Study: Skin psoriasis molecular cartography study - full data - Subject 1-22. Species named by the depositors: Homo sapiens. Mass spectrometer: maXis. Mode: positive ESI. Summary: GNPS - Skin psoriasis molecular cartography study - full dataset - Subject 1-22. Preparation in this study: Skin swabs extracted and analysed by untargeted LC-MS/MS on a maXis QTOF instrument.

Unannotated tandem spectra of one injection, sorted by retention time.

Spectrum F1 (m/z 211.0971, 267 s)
≤ 10 % | 200.8061
> 10 % | 105.0312 / 122.0987 / 135.1212 / 143.9976 / 149.0611 / 151.9385 / 157.0234 / 170.9535 / 193.1172 / 194.9920 / 195.1368 / 200.0546 / 202.8112 / 211.0976

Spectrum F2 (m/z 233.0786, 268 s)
≤ 10 % | 85.0296 / 105.0324 / 124.0838 / 169.9906 / 174.0135 / 175.9437 / 183.0199 / 187.1035 / 190.9574 / 197.1104 / 207.0346 / 212.9488 / 215.1301 / 217.1644 / 226.8708
> 10 % | 151.0723 / 193.0013 / 200.0885 / 217.1116 / 233.0815

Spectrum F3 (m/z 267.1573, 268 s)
≤ 10 % | 251.0202
> 10 % | 166.0070 / 201.8076 / 232.1625 / 249.1496 / 251.0863 / 251.1273 / 267.1564

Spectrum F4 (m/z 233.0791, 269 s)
≤ 10 % | 169.1131 / 180.1348 / 226.2574
> 10 % | 115.1129 / 151.0723 / 185.9686 / 197.0853 / 197.1188 / 216.1373 / 217.1117 / 217.1497 / 225.0688 / 233.0807

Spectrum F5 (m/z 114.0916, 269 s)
≤ 10 % | 99.0927
> 10 % | 114.0909

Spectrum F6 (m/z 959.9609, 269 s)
≤ 10 % | 493.5489
> 10 % | 223.0988 / 261.1491 / 304.1149 / 344.9839 / 375.3986 / 422.8834 / 474.8488 / 475.3947 / 503.0321 / 518.8585 / 520.0002 / 558.5801 / 579.0955 / 591.2043 / 600.0880 / 631.1109 / 645.2126 / 691.9990 / 744.8599 / 761.8184 / 783.1681 / 801.1285 / 839.7964 / 895.6920 / 901.2577 / 911.0181 / 955.9313 / 957.9977 / 959.9600

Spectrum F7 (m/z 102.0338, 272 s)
> 10 % | 79.0152 / 84.9563 / 88.0216 / 97.0302

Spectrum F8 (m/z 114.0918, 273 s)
> 10 % | 102.5057 / 114.0925

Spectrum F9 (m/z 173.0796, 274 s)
> 10 % | 95.0463 / 112.0808 / 114.0913 / 157.0883 / 173.0770

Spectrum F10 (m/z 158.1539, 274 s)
> 10 % | 85.0260 / 90.9780 / 95.9750 / 143.0831 / 155.0444 / 158.1512

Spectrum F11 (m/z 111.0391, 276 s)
> 10 % | 78.0006 / 79.0152 / 87.0014 / 88.0250 / 97.0300 / 97.9561 / 99.0106 / 100.0429 / 100.9736 / 106.0327

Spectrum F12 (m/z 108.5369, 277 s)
> 10 % | 87.0051 / 90.9458 / 96.0061

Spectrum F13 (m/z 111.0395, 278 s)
> 10 % | 87.0062 / 88.0255 / 97.0257 / 99.0116 / 108.0184

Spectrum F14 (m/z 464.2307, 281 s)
> 10 % | 91.0122 / 93.0356 / 105.0697 / 111.0457 / 129.0624 / 133.0638 / 135.0752 / 156.1057 / 197.0073 / 216.1257 / 227.0537 / 233.0753 / 262.0721 / 266.1461 / 275.1957 / 279.1741 / 281.1773 / 285.0642 / 287.0312 / 297.1360 / 298.1333 / 303.2075 / 336.1499 / 343.1735 / 360.8706 / 368.1961 / 379.0166 / 403.9875 / 407.0420 / 411.1716 / 412.1921 / 413.5089 / 417.0822 / 429.1896 / 429.2481 / 447.1921

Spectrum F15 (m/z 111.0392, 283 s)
> 10 % | 79.0187 / 87.0015 / 88.0308 / 91.0254 / 97.0278 / 99.0120 / 111.0413

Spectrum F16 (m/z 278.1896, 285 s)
> 10 % | 91.0536 / 109.0540 / 115.0553 / 117.0728 / 155.0196 / 178.0782 / 178.9707 / 179.0812 / 189.0721 / 194.0855 / 205.1055 / 217.0830 / 218.1176 / 219.1111 / 233.1348 / 243.0304 / 278.1937

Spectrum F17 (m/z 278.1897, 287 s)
> 10 % | 80.9497 / 91.0521 / 95.0813 / 134.0882 / 140.9982 / 149.0245 / 155.0866 / 161.0525 / 165.1144 / 171.1356 / 172.1385 / 193.0484 / 210.0405 / 218.0473 / 223.0633 / 232.9206 / 233.1403 / 236.9427 / 243.0529 / 251.0929 / 255.9231 / 267.1428

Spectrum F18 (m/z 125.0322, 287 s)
> 10 % | 83.0197 / 90.0272 / 102.0373 / 125.0314

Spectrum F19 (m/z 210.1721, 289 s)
> 10 % | 82.0642 / 84.0699 / 99.0433 / 100.0993 / 105.0330 / 117.0879 / 127.1139 / 135.0774 / 137.0648 / 137.9647 / 138.1259 / 141.0926 / 149.0613 / 151.1041 / 153.0906 / 165.1271 / 167.9543 / 168.9502 / 184.1243 / 185.9822 / 188.0020 / 191.0042 / 191.9229 / 195.1187 / 210.1700

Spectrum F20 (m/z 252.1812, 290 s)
≤ 10 % | 248.0620
> 10 % | 113.0616 / 151.1115 / 178.1074 / 179.1064 / 184.9804 / 185.8900 / 193.0056 / 232.9265 / 235.1268 / 235.2533

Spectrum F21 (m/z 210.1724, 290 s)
≤ 10 % | 110.1029 / 166.1352 / 192.7888
> 10 % | 100.1012 / 101.1057 / 101.8827 / 109.0995 / 111.0373 / 123.0872 / 133.1024 / 133.9293 / 133.9639 / 139.1301 / 141.0572 / 149.0609 / 150.0747 / 155.0865 / 159.0881 / 165.1374 / 169.0847 / 186.9243 / 191.1417 / 193.0014 / 193.1510 / 210.1759

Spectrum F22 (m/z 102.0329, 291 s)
> 10 % | 79.0160 / 87.9750 / 88.0226 / 92.0946 / 97.0267

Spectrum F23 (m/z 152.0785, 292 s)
> 10 % | 97.9923 / 105.0290 / 108.0350 / 108.0908 / 115.9612 / 115.9998 / 117.0470 / 123.0828 / 129.9877 / 135.0983 / 138.0659 / 141.0643 / 152.0774

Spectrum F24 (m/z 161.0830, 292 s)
> 10 % | 84.9593 / 107.0824 / 120.0579 / 125.0246 / 125.9845 / 127.0489 / 138.0582 / 143.1212 / 143.9955 / 150.0747 / 152.0783 / 155.9915 / 161.0827

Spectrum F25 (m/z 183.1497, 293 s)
> 10 % | 84.9581 / 106.9446 / 125.9867 / 133.0335 / 141.9605 / 143.9953 / 156.1404 / 157.1382 / 159.9685 / 164.0839 / 165.0862 / 171.0680 / 177.9748 / 178.9787 / 183.1512

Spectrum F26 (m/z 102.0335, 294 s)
> 10 % | 79.0152 / 84.9600 / 88.0238 / 90.9553 / 97.0257

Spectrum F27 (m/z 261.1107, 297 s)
> 10 % | 127.1184 / 139.0761 / 141.0571 / 200.8795 / 201.0092 / 201.1247 / 201.1501 / 207.1376 / 221.1195 / 226.1110 / 227.1734

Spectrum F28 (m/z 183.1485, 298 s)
> 10 % | 78.0234 / 99.0472 / 109.1017 / 119.9555 / 131.9717 / 137.0904 / 141.9574 / 144.0001 / 145.9990 / 147.0820 / 154.9751 / 156.0709 / 156.1397 / 157.1506 / 159.9677 / 161.9163 / 162.0206 / 162.8029 / 165.0939 / 167.1093 / 183.1471

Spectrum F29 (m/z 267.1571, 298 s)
≤ 10 % | 207.1462
> 10 % | 107.9668 / 133.9707 / 193.1228 / 203.0125 / 210.1355 / 220.7473 / 222.0548 / 231.1384 / 247.1861 / 249.1406 / 267.1564

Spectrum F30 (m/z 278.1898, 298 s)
> 10 % | 97.0688 / 105.0677 / 123.0960 / 137.0951 / 165.0709 / 179.0798 / 181.9592 / 182.0339 / 191.0811 / 206.1003 / 219.0581 / 219.0787 / 228.0792 / 233.2330 / 234.1295 / 241.0423 / 255.8974 / 262.2877 / 263.9807
